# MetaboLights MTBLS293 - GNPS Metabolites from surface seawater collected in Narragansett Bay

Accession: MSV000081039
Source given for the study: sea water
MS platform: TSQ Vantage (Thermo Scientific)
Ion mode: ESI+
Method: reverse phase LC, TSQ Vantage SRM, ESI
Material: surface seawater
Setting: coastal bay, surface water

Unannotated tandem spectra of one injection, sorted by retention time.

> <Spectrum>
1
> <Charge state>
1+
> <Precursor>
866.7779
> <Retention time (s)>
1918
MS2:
328.1846	10
414.3087	12
535.3420	8
551.5922	9
593.5548	27
696.9139	11
706.6286	12
730.6486	13
806.4625	100
822.5174	9

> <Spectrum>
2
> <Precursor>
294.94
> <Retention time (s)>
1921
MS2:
158.9143	7
212.1163	5
221.1212	3
224.0325	5
226.2791	9
226.8845	100
258.7881	3
266.1130	3
277.0354	5

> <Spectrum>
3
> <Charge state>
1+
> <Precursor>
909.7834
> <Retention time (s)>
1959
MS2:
347.4300	25
627.2955	21
654.6667	3
655.5714	35
657.1296	100

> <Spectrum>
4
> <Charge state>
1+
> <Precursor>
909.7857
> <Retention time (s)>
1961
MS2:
625.0834	8
883.3141	100

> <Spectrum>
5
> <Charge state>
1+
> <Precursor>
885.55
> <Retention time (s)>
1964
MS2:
405.0833	15
605.4467	61
657.5143	100
723.6893	29

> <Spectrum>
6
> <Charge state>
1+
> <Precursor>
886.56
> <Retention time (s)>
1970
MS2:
628.7029	5
657.4875	92
658.4221	34
723.5880	14
886.5698	100

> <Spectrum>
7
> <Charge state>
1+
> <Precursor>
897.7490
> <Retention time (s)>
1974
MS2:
599.2500	10
641.8650	100

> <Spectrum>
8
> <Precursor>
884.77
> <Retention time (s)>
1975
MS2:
579.3678	100
599.2182	29
627.7026	30
